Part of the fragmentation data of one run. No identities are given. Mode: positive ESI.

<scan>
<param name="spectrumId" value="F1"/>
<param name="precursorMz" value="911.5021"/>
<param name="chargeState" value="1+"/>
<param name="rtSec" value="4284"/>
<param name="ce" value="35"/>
<Mz>693.610 329.088 836.259 893.491 620.401 777.168 243.239 661.557 879.297 826.803</Mz>
<h>1000 646 624 546 451 364 233 200 200 183</h>
</scan>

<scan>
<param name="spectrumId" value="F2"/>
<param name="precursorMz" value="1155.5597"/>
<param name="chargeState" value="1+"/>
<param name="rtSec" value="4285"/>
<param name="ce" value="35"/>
<Mz>726.152 623.007 1095.167 950.481</Mz>
<h>1000 509 435 234</h>
</scan>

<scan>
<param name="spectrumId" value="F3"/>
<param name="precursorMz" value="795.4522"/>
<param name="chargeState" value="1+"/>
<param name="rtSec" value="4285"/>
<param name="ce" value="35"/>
<Mz>598.495 597.270 439.272 440.372 421.313 422.411 615.987 381.403 580.393 579.190 379.325 457.838 615.003 457.151 382.380 633.980 297.333 319.217 404.661 764.487 456.513 528.637 365.263 273.234 313.209 245.212 431.359 269.198</Mz>
<h>1000 984 788 583 259 259 214 89 67 63 59 53 49 47 40 39 27 24 23 21 21 19 18 17 16 15 14 13</h>
</scan>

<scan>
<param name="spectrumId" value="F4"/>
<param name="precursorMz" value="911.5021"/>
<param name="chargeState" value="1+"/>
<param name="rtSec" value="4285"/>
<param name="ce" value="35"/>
<Mz>834.673 816.815 894.581 676.804 798.935 776.520 734.271 876.712 736.690 754.862 527.926 833.596 794.473 716.651 852.479 850.135 482.309</Mz>
<h>1000 659 536 381 293 258 246 235 215 156 149 149 140 66 56 46 38</h>
</scan>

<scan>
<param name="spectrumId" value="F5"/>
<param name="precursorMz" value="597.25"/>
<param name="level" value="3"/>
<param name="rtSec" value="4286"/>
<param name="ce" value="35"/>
<Mz>421.487 579.501 439.362 543.894 351.223 403.677 285.297 311.013 281.530 363.351 459.351 419.445 245.040 237.426 181.306 405.369 223.115 259.087 335.477 431.222 381.472 297.347 365.624 273.120 213.150 440.956 505.618 279.447</Mz>
<h>1000 863 378 207 190 139 137 128 116 116 114 114 105 96 95 94 92 87 81 81 81 69 66 65 58 57 57 48</h>
</scan>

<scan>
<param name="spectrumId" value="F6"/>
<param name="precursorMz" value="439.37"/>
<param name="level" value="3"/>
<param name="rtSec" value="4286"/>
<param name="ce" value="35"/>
<Mz>421.436 381.252 403.469 215.116 409.134 219.068 217.354 327.382 271.191 273.461 259.233 283.272 204.850 211.024 391.598 397.389 189.329 299.338 281.403 361.670 233.203 369.686 261.104 207.054 409.857 186.875 239.330 393.519</Mz>
<h>1000 253 245 131 115 103 98 87 84 79 57 57 56 54 52 49 48 38 38 35 35 35 34 29 28 25 24 24</h>
</scan>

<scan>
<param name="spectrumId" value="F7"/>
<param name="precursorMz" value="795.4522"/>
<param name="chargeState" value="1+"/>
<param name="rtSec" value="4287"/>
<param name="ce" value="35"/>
<Mz>597.397 439.314 421.332 615.125 579.263 381.453 614.417 409.367 457.069 245.144 632.927 259.182 419.283 455.951</Mz>
<h>1000 724 337 162 69 42 29 27 23 23 19 18 13 11</h>
</scan>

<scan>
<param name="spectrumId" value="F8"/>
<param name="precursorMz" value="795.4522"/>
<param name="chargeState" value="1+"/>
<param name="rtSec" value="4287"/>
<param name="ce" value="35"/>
<Mz>597.376 439.251 421.250 615.130 440.389 598.488 579.422 614.498 422.298 381.301 616.167 456.726 366.171 271.230 580.224 409.234 245.262 551.273 458.393 525.483 365.224 457.489 307.302</Mz>
<h>1000 848 300 210 150 148 82 74 50 40 39 36 26 25 16 15 15 13 13 10 10 10 10</h>
</scan>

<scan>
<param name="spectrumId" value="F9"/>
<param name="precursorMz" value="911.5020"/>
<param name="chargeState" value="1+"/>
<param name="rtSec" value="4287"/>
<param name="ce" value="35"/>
<Mz>602.771 892.747 490.165 744.833 874.722 876.404 318.026 739.947 662.059</Mz>
<h>1000 887 495 372 360 334 261 161 99</h>
</scan>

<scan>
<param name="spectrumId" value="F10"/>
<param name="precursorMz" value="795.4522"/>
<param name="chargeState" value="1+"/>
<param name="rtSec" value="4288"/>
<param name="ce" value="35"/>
<Mz>599.388 598.342 441.153 440.262 439.328 423.396 616.920 422.414 615.936 597.162 421.341 581.398 617.647 765.727 580.299 460.727 235.180 458.365 392.927 441.889 383.274 459.238 272.326 247.207 245.271 614.680 634.495 753.161</Mz>
<h>1000 617 581 451 396 326 278 267 202 187 141 64 59 57 55 55 49 49 49 46 45 44 40 36 34 34 30 28</h>
</scan>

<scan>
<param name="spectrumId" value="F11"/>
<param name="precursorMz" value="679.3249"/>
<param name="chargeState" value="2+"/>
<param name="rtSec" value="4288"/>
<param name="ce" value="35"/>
<Mz>606.213 588.835 906.962 627.415 661.421 479.466 1069.080 662.452 263.842 872.407 1049.161 602.221 604.957 660.819 573.577 793.460 467.106 959.387 266.926 447.303 185.372 516.470 980.440 595.531</Mz>
<h>1000 597 307 298 259 247 246 234 209 207 205 190 157 135 130 120 107 103 83 83 76 66 63 43</h>
</scan>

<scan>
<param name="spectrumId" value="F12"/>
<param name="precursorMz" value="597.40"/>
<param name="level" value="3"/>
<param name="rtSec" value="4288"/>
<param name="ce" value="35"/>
<Mz>421.306 579.568 439.216 431.208 561.511 405.200 419.446 230.972 543.502 351.220 283.162 403.542 297.392 381.334 365.258 255.373 391.326 423.588 257.326 245.213 363.141 285.256 259.144 533.841 243.154 567.418 253.003 445.507</Mz>
<h>1000 922 352 170 161 144 120 114 109 102 96 83 74 74 69 65 64 58 55 50 50 46 43 43 40 38 38 37</h>
</scan>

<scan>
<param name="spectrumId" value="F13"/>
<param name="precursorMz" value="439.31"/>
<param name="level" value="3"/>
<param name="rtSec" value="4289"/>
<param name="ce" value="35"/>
<Mz>421.474 261.298 301.187 409.315 341.437 245.329 273.178 217.246 403.492 363.126 381.536 213.111 201.250 151.156 231.002 149.161 247.222 309.674 299.487 175.198 229.352 269.152 205.232 161.038 145.060 191.312 285.196 203.093</Mz>
<h>1000 132 94 86 79 68 61 57 53 52 52 45 44 39 39 36 32 32 31 30 24 24 23 22 22 21 21 20</h>
</scan>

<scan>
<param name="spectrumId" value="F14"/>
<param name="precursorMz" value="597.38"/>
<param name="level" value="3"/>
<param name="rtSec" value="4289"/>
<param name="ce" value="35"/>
<Mz>421.463 579.397 439.520 543.483 349.197 459.362 431.436 297.174 429.495 403.359 561.185 351.113 359.386 227.111 281.251 285.530 419.306 238.017 365.052 243.478 405.372 327.221 255.174 299.232 253.435 487.560 229.486 279.070</Mz>
<h>1000 750 193 165 151 138 119 117 108 108 84 84 82 77 76 75 71 69 68 66 63 62 61 59 57 55 55 53</h>
</scan>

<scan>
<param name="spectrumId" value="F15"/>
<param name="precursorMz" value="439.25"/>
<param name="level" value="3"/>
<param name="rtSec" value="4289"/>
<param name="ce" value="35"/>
<Mz>421.442 203.102 403.642 215.317 409.521 208.844 273.051 245.294 255.347 325.170 315.087 191.426 351.499 299.453 199.352 219.412 424.914 353.161 285.277</Mz>
<h>1000 279 244 201 192 163 154 142 129 124 112 112 107 94 88 77 68 56 49</h>
</scan>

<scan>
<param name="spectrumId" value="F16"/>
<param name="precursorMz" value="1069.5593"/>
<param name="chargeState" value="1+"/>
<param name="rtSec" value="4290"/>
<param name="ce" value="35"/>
<Mz>506.979 920.552 900.600 855.286 1006.769 336.278 370.778</Mz>
<h>1000 790 709 593 444 444 336</h>
</scan>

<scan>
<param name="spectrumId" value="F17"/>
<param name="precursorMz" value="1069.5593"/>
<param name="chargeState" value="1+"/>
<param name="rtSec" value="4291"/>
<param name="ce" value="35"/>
<Mz>1052.771 564.143</Mz>
<h>1000 721</h>
</scan>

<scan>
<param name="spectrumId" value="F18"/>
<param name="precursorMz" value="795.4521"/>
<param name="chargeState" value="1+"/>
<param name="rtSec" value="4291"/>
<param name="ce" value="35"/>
<Mz>440.329 598.392 599.443 597.491 439.220 441.333 422.315 615.322 616.575 581.541 421.290 617.354 423.396 579.486 458.980 312.171 431.769 340.058 779.878 432.420 779.138 456.976 430.984 633.393 338.726 247.084 300.351 664.653</Mz>
<h>1000 981 750 546 472 460 365 312 236 172 161 154 120 109 81 69 59 53 52 46 45 39 38 37 35 32 28 27</h>
</scan>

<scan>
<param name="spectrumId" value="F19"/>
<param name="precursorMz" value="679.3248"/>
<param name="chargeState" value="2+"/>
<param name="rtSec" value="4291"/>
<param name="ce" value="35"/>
<Mz>606.040 642.554 1049.167 1069.176 660.875 605.286 604.204 854.763 573.735 643.165 635.895 509.133 923.243 873.226 557.446 208.958 915.116 644.203 467.437 699.798 366.175 497.203 662.061 610.363 1068.072 315.176 229.307 378.630</Mz>
<h>1000 682 605 426 296 260 255 244 228 201 198 162 131 131 124 118 116 110 107 107 99 99 87 68 60 59 53 43</h>
</scan>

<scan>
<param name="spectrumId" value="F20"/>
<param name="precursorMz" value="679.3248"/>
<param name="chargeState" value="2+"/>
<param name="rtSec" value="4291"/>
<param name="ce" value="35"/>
<Mz>605.956 873.245 1048.834 923.347 516.008 1069.166 428.187 1049.482 524.779 855.197 725.622 419.362 439.131 507.199 549.302 742.972 309.115 637.367 462.343 510.183 298.108 645.303 570.974 707.677 318.762 907.657 1019.445 922.630</Mz>
<h>1000 559 402 344 293 273 231 227 199 122 115 115 100 97 96 92 89 70 57 57 56 54 52 50 48 41 40 40</h>
</scan>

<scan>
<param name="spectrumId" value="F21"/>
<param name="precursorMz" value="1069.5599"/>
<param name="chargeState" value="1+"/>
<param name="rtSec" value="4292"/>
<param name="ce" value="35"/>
<Mz>847.691 932.850 537.534 558.301 662.279</Mz>
<h>1000 630 564 434 372</h>
</scan>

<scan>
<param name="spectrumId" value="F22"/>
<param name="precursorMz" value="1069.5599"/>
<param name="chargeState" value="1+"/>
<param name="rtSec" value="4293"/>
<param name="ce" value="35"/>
<Mz>1052.787 478.441 994.708</Mz>
<h>1000 216 206</h>
</scan>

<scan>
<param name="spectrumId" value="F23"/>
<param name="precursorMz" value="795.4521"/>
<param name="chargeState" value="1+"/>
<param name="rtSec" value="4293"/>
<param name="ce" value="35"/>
<Mz>599.452 441.425 440.416 598.452 439.306 617.044 423.393 581.394 597.163 421.235 432.251 563.579 279.936 261.153 238.949 271.262 392.254 287.347 689.639 615.592 410.162 244.992 419.208 301.227 257.240 375.334 743.382 458.481</Mz>
<h>1000 696 679 598 487 403 187 142 131 114 64 57 48 47 43 40 38 38 31 30 26 25 23 23 21 20 20 19</h>
</scan>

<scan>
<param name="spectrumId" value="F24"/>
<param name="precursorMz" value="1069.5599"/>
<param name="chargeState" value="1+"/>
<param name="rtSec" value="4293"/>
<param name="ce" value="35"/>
<Mz>1009.043</Mz>
<h>1000</h>
</scan>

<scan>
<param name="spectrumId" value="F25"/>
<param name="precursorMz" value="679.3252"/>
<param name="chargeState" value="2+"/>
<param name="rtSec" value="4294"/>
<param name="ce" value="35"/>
<Mz>814.826 255.304 1049.352 419.283 873.626 943.872 660.539 613.974 425.761 519.349 1069.163 759.132 872.237 834.633 597.180 400.868 608.471 406.348 566.667 642.732 299.442 516.913 560.594 609.659 516.049 501.559 389.584 923.270</Mz>
<h>1000 801 697 657 647 591 576 528 467 434 405 401 391 380 336 334 333 314 311 292 287 282 280 268 235 233 221 219</h>
</scan>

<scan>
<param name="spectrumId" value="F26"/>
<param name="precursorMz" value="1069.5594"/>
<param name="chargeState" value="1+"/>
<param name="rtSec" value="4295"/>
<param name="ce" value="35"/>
<Mz>639.461 705.694 804.878 445.508</Mz>
<h>1000 650 648 420</h>
</scan>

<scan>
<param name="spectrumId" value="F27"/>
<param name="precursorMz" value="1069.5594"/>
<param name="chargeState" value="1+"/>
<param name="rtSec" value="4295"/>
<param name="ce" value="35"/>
<Mz>834.371 543.839 624.115 752.413</Mz>
<h>1000 688 561 162</h>
</scan>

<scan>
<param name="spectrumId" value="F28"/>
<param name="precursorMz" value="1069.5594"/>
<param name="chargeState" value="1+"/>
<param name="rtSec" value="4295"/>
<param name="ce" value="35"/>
<Mz>1053.596 1016.264 431.276 918.465 1033.728 1057.303</Mz>
<h>1000 424 325 252 186 137</h>
</scan>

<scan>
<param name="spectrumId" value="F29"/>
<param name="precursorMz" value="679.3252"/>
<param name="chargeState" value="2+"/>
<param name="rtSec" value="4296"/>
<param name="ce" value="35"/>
<Mz>606.117 923.344 1048.844 1069.185 1049.671 873.253 606.740 507.032 428.206 483.163 643.524 525.331 567.205 286.937 437.101 772.253 651.414 462.040 515.956 1050.557 504.297 549.246 432.314 649.552 837.372 431.514 661.693 515.163</Mz>
<h>1000 569 534 482 363 334 331 276 254 200 140 132 114 112 108 107 101 82 72 71 70 57 56 55 47 44 43 41</h>
</scan>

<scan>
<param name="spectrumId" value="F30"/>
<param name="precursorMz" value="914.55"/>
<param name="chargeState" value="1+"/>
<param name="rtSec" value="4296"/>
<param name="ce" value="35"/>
<Mz>851.307 895.524 835.782 726.813 734.291 471.856 814.399 896.897 738.473 712.379 809.509 768.344 817.969 682.732 878.961 798.930 594.587 736.579 415.937 777.370 681.441 755.249 824.315 534.066 856.515 331.399</Mz>
<h>1000 824 775 717 576 454 392 347 324 302 277 266 264 260 254 238 231 191 170 160 156 144 137 118 109 90</h>
</scan>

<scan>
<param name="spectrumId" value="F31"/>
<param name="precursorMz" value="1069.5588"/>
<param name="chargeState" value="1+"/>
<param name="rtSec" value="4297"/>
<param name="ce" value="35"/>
<Mz>913.261 835.745</Mz>
<h>1000 586</h>
</scan>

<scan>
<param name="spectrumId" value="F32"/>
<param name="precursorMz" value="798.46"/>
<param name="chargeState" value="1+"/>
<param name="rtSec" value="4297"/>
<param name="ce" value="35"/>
<Mz>600.503 599.592 440.325 598.379 442.221 441.360 439.335 581.556 779.974 580.569 423.482 422.317 582.527 424.520 410.389 352.433 769.831 597.161 617.194 380.329 263.057 616.104 618.317 763.549 381.252 615.339 224.783 532.932</Mz>
<h>1000 877 725 529 507 485 277 214 209 197 153 137 114 111 108 99 95 83 76 75 64 62 61 55 54 50 44 41</h>
</scan>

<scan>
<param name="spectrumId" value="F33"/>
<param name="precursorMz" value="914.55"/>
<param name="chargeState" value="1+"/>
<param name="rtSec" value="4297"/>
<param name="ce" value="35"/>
<Mz>859.779 817.749 818.551 851.315 799.748 835.790 745.192 896.430 895.787 774.558 834.864 833.978 773.470 792.472 468.309 296.351 455.102 516.039</Mz>
<h>1000 719 709 533 512 479 413 408 368 346 317 291 277 248 245 191 186 121</h>
</scan>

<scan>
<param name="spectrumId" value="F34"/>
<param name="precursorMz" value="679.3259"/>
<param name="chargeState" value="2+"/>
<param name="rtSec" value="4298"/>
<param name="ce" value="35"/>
<Mz>605.979 872.888 516.283 1069.199 922.930 855.322 661.537 427.981 1049.150 873.546 525.046 436.628 567.497 634.207 482.965 288.716 563.709 211.006 663.387 251.297 509.943 599.661 520.869 1018.950 630.754 1176.589 549.726 725.409</Mz>
<h>1000 366 347 309 284 250 219 200 178 148 147 118 105 94 81 80 76 75 67 65 60 54 53 49 48 47 47 47</h>
</scan>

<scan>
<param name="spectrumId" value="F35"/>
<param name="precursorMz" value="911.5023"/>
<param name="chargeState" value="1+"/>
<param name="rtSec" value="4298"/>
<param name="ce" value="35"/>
<Mz>816.560 698.903 736.011 694.607 894.555 834.673 876.732 837.236 658.876 753.379 618.068 351.105 401.951 675.142 588.613 858.338 849.293 810.660 376.202</Mz>
<h>1000 674 573 491 438 413 399 366 311 295 249 224 200 187 163 156 115 84 76</h>
</scan>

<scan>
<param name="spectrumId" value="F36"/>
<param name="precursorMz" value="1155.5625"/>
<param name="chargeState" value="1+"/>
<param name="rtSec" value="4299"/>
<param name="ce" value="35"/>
<Mz>1011.831 1039.965</Mz>
<h>1000 362</h>
</scan>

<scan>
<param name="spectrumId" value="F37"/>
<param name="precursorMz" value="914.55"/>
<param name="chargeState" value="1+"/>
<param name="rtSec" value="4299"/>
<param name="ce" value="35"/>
<Mz>738.454 835.304 895.814 774.677 713.821 755.272 799.763 695.893 778.386 747.068 851.285 818.822 348.732 508.286 836.801 842.179 877.922 737.387 407.413 686.609 322.938 335.708 817.880 244.736</Mz>
<h>1000 709 607 581 575 571 523 427 402 365 342 320 293 293 280 266 212 211 199 198 157 151 145 130</h>
</scan>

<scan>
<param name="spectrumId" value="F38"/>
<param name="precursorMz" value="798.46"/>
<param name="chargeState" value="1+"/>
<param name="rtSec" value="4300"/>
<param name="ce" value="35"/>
<Mz>600.422 598.439 440.331 441.161 599.416 442.299 439.526 597.288 617.620 715.519 422.484 421.214 780.408 616.209 242.953 410.111 720.829 716.522 412.316 582.515 406.214 618.435 636.048 431.276 669.791 378.983 404.371 458.515</Mz>
<h>1000 918 908 697 512 483 369 365 334 320 313 304 276 204 201 124 124 120 116 112 104 100 99 95 95 79 76 65</h>
</scan>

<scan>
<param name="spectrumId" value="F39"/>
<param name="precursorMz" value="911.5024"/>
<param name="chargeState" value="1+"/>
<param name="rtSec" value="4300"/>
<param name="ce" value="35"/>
<Mz>876.689 834.665 840.872 849.234 816.696 894.735 852.538 758.315 716.583 621.861 853.396 737.057 754.619 423.401 798.469 359.174 833.394 799.091 676.538 609.742</Mz>
<h>1000 945 810 771 757 537 454 398 385 323 299 298 282 217 194 190 185 168 152 89</h>
</scan>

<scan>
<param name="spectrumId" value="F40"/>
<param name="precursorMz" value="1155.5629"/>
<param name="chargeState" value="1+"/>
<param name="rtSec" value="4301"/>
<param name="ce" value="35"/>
<Mz>680.619 1121.953 383.403 614.318 382.204 816.581</Mz>
<h>1000 427 297 286 236 195</h>
</scan>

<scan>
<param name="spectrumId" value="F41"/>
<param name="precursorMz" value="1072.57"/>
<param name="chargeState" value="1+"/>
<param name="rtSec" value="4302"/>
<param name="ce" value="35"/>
<Mz>1028.787 931.850</Mz>
<h>1000 617</h>
</scan>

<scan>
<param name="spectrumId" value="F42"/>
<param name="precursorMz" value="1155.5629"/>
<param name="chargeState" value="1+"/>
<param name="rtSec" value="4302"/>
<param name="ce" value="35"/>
<Mz>818.622 463.090 733.680 1023.692 848.999 573.691 1138.269</Mz>
<h>1000 868 644 548 495 347 347</h>
</scan>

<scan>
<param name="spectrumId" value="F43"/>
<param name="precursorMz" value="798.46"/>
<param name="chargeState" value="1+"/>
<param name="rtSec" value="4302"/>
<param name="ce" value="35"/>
<Mz>599.400 600.287 422.173 598.307 439.803 423.424 441.315 287.312 273.037 234.283 508.349 495.442 442.219 233.015 582.666 597.354 424.496 332.736 618.297 245.265 419.253 364.195 761.926 239.168 596.242 457.962 504.237 755.435</Mz>
<h>1000 848 361 359 280 265 261 200 190 187 172 170 166 150 137 122 120 115 110 98 94 80 77 72 66 60 43 38</h>
</scan>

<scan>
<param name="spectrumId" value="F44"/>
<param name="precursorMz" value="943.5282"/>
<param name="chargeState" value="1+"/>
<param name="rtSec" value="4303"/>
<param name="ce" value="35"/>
<Mz>616.733 605.225 908.121 486.266 419.215 810.494</Mz>
<h>1000 613 593 428 277 227</h>
</scan>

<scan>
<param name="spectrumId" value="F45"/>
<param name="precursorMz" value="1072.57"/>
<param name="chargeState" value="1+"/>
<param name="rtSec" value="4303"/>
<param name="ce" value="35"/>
<Mz>999.042 1017.551 966.610 670.159 1012.518</Mz>
<h>1000 791 303 261 248</h>
</scan>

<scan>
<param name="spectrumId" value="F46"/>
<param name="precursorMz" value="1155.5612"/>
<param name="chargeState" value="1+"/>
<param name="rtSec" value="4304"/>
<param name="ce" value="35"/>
<Mz>1077.513 1070.228 592.620 539.211 1128.226</Mz>
<h>1000 428 247 148 148</h>
</scan>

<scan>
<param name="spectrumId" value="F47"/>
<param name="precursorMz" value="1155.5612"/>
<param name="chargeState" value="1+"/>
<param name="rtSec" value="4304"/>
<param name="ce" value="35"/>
<Mz>558.236 1071.465 664.374 1075.759</Mz>
<h>1000 521 443 277</h>
</scan>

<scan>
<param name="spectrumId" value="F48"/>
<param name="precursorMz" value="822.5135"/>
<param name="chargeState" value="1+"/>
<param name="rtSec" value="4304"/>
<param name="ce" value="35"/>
<Mz>668.430 686.549 546.458 786.360 586.407 704.286 804.407 768.433 563.494 664.265 627.458 628.493 750.604 646.026 545.313 725.635 814.280 650.292 295.973 704.965 610.598 722.219 663.378 507.862 423.205 308.974 564.307 713.646</Mz>
<h>1000 994 975 840 656 538 469 391 302 295 261 217 162 151 139 107 89 75 54 50 48 43 42 42 37 30 25 25</h>
</scan>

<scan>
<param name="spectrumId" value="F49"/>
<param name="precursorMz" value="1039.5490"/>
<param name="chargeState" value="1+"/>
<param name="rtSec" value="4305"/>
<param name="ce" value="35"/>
<Mz>803.033 853.629 847.470 725.535 1023.037</Mz>
<h>1000 463 397 372 364</h>
</scan>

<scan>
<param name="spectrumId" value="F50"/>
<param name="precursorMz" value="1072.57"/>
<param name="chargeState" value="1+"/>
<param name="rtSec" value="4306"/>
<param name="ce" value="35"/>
<Mz>1039.989 470.718 637.786 742.128</Mz>
<h>1000 814 330 307</h>
</scan>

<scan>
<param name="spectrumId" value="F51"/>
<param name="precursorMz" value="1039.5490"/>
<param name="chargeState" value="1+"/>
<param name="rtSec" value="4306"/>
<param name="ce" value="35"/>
<Mz>346.368 780.517 525.739</Mz>
<h>1000 773 702</h>
</scan>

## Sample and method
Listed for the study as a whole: food metagenome, blank sample
MS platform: LTQ-FT (Thermo Fisher Scientific)
Sample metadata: organism: food metagenome; food: Tofu
Project: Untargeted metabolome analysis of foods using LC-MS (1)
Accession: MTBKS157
